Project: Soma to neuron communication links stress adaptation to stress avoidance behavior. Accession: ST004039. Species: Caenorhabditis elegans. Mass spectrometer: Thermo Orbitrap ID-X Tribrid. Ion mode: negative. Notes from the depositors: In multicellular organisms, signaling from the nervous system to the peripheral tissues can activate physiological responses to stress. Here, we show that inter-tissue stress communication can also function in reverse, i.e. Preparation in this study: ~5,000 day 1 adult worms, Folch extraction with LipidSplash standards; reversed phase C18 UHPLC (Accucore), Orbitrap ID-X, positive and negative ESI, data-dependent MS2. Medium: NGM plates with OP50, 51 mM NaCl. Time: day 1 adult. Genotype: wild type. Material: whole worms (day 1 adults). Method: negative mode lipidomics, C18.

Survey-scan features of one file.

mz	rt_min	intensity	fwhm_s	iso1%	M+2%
310.202	21.55	2.2e5	41	25	-
1046.688	21.56	6.2e4	4	66	24
286.000	21.57	3.4e5	241	11	-
286.036	21.57	6.6e4	34	-	-
294.179	21.58	7.9e4	57	-	-
288.998	21.60	3.3e5	169	-	-
289.998	21.61	1.4e5	219	-	-
293.176	21.62	3.7e5	156	-	-
311.186	21.63	1.2e5	132	-	-
289.034	21.64	9.6e4	39	-	-
287.990	21.67	1.4e5	16	-	-
289.992	21.69	1.7e5	227	11	-
1222.042	21.69	7.5e4	7	-	-
263.950	21.72	2.1e5	65	-	-
1223.046	21.74	7.4e4	6	-	-
265.947	21.75	7.3e4	64	-	-
1018.864	21.79	5.6e4	5	81	27
353.196	21.79	5.5e4	39	26	-
1308.143	21.84	8.4e4	4	51	16
1304.166	21.84	1.7e5	3	100	53
341.966	21.86	1.2e5	95	-	-
1307.137	21.86	6.6e4	4	-	-
283.256	21.87	5.2e4	5	-	-
1250.074	21.88	9.0e4	6	81	-
257.240	21.89	6.2e4	203	-	-
290.969	21.89	3.3e5	132	4	-
473.218	21.92	5.3e4	129	-	-
283.254	21.94	5.3e4	9	-	-
283.256	21.94	5.2e4	5	-	-
1046.896	21.96	5.5e4	4	59	32
390.313	22.01	5.3e5	288	-	-
391.288	22.01	5.5e4	124	-	-
385.314	22.02	6.7e4	136	-	-
474.964	22.02	5.4e4	146	-	-
283.256	22.05	5.3e4	3	-	-
369.283	22.06	8.7e4	178	-	-
311.295	22.09	1.0e5	184	-	-
283.272	22.10	7.0e4	40	-	-
288.004	22.10	5.2e4	15	-	-
683.101	22.11	8.1e4	319	-	-
507.354	22.14	1.3e5	288	-	-
292.192	22.17	1.1e5	430	-	-
389.292	22.20	8.7e4	280	-	-
346.260	22.21	1.8e5	285	-	-
283.255	22.23	6.2e4	15	-	-
417.322	22.26	1.6e5	282	-	-
285.271	22.26	1.2e5	224	-	-
283.255	22.26	6.4e4	18	-	-
372.971	22.31	6.7e4	105	-	-
299.201	22.39	1.0e5	274	-	-
283.255	22.42	6.2e4	17	-	-
265.148	22.43	5.9e4	39	-	-
391.306	22.49	8.5e4	284	-	-
283.255	22.54	6.1e4	25	-	-
301.217	22.61	7.5e4	290	-	-
297.989	22.68	5.3e4	130	-	-
277.181	22.75	1.6e5	281	-	-
255.237	22.77	5.6e4	3	-	-
325.184	22.84	5.9e4	164	-	-
292.025	22.93	6.4e4	295	-	-
391.315	22.94	7.9e4	241	-	-
265.148	22.98	5.9e4	223	17	-
283.274	23.00	5.5e4	82	-	-
255.237	23.22	6.3e4	5	-	-
283.272	23.23	7.1e4	18	-	-
311.168	23.29	5.9e4	254	-	-
283.255	23.30	5.6e4	11	-	-
463.346	23.40	7.5e4	266	-	-
283.255	23.51	5.2e4	13	-	-
265.048	23.61	1.5e5	274	-	-
283.256	23.81	6.0e4	8	-	-
283.260	23.87	9.9e4	7	-	-
451.325	24.00	1.0e5	276	-	-
283.260	24.06	9.8e4	7	-	-
283.255	24.10	5.6e4	34	-	-
283.260	24.70	1.0e5	4	-	-
365.267	24.84	3.1e5	244	26	-
255.236	25.02	6.1e4	6	-	-
387.956	25.19	6.0e4	250	-	-
392.975	25.19	5.7e4	129	-	-
285.036	25.37	1.5e5	202	-	-
419.239	25.49	6.4e4	166	-	-
280.979	25.80	8.7e4	169	-	-
449.041	25.83	1.4e5	173	-	-
362.981	25.89	9.4e4	159	13	41
337.236	25.94	1.6e5	264	-	-
367.038	25.98	1.9e5	206	18	-
447.959	25.98	5.2e4	102	-	-
307.998	25.99	1.1e5	154	-	-
447.270	26.12	1.1e5	203	-	-
365.956	26.17	6.0e4	168	-	-
452.016	26.17	5.8e4	131	-	-
444.984	26.32	6.4e4	54	-	-
369.997	26.33	1.2e5	217	-	-
531.045	26.33	1.1e5	43	-	-
613.048	26.33	1.0e5	6	-	-
526.988	26.33	6.7e4	6	-	-
797.041	26.35	2.6e5	5	-	-
373.010	26.35	2.5e5	6	-	-
291.007	26.35	2.1e5	6	-	-
481.982	26.35	2.1e5	6	-	-
455.013	26.35	2.0e5	6	-	-
390.000	26.35	1.9e5	152	-	-
480.985	26.35	1.7e5	6	-	-
317.977	26.35	1.6e5	8	-	-
316.979	26.35	1.5e5	6	-	-
472.003	26.35	1.4e5	93	-	-
537.016	26.35	1.4e5	6	-	-
554.007	26.35	1.3e5	6	-	-
399.979	26.35	1.2e5	6	-	-
299.006	26.35	1.2e5	7	-	-
461.239	26.35	1.0e5	9	20	-
701.022	26.35	1.0e5	3	-	-
636.010	26.35	9.6e4	6	-	-
463.012	26.35	9.3e4	5	-	-
567.027	26.35	9.1e4	6	-	-
403.021	26.35	9.0e4	7	-	-
619.020	26.35	9.0e4	6	-	-
379.197	26.35	8.5e4	9	-	-
449.239	26.35	8.3e4	7	-	-
435.223	26.35	8.3e4	9	-	-
381.009	26.35	8.1e4	7	-	-
321.018	26.35	7.5e4	9	-	-
400.977	26.35	6.5e4	6	-	-
718.013	26.35	6.1e4	6	-	-
485.024	26.35	6.0e4	9	-	-
255.048	26.35	5.9e4	9	-	-
563.985	26.35	5.8e4	4	-	-
489.234	26.35	5.2e4	10	-	-
593.020	26.37	3.1e5	7	16	-
675.023	26.37	2.8e5	6	-	-
757.026	26.37	2.8e5	6	-	-
839.029	26.37	1.8e5	6	-	-
398.982	26.37	1.8e5	6	-	-
391.197	26.37	1.4e5	9	24	-
447.223	26.37	1.4e5	7	-	-
431.228	26.37	1.4e5	9	-	-
407.192	26.37	1.3e5	9	25	-
485.003	26.37	1.0e5	6	-	-
567.006	26.37	1.0e5	6	-	-
375.202	26.37	1.0e5	11	23	-
395.192	26.37	9.5e4	6	-	-
403.000	26.37	9.2e4	6	-	-
350.161	26.37	8.8e4	12	34	-
477.234	26.37	8.4e4	9	-	-
481.229	26.37	8.0e4	8	-	-
475.255	26.37	7.9e4	9	-	-
465.234	26.37	7.7e4	8	-	-
453.234	26.37	7.7e4	7	-	-
649.010	26.37	7.4e4	6	-	-
433.244	26.37	7.4e4	7	-	-
445.244	26.37	7.3e4	9	-	-
421.208	26.37	7.3e4	9	-	-
562.988	26.37	7.2e4	6	-	-
477.270	26.37	6.8e4	9	-	-
493.265	26.37	6.5e4	8	-	-
463.218	26.37	6.5e4	9	-	-
389.218	26.37	6.4e4	9	-	-
489.270	26.37	6.4e4	9	-	-
451.218	26.37	6.4e4	6	-	-
491.250	26.37	6.3e4	10	-	-
505.265	26.37	5.9e4	7	-	-
473.239	26.37	5.7e4	12	-	-
437.239	26.37	5.6e4	7	-	-
318.974	26.37	5.5e4	6	-	-
519.281	26.37	5.4e4	10	-	-
333.192	26.37	5.3e4	12	-	-
509.260	26.37	5.2e4	7	-	-
511.017	26.40	1.4e5	7	-	-
841.002	26.40	1.3e5	4	-	-
509.022	26.42	6.9e4	7	-	-
446.954	26.45	1.2e5	8	-	-
427.018	26.45	1.0e5	8	-	-
345.015	26.45	9.6e4	11	-	-
528.957	26.45	9.1e4	9	-	-
610.960	26.45	5.8e4	6	-	-
282.948	26.46	3.3e5	9	-	-
364.951	26.47	2.2e5	8	7	-
260.873	26.47	9.1e4	7	-	-
276.874	26.47	7.5e4	3	-	-
342.876	26.47	6.4e4	6	-	-
410.987	26.47	5.5e4	7	-	-
256.866	26.50	6.3e4	11	-	-
272.883	26.50	5.5e4	5	-	-
283.028	26.57	9.7e4	29	-	-
288.030	26.61	5.6e4	26	-	-
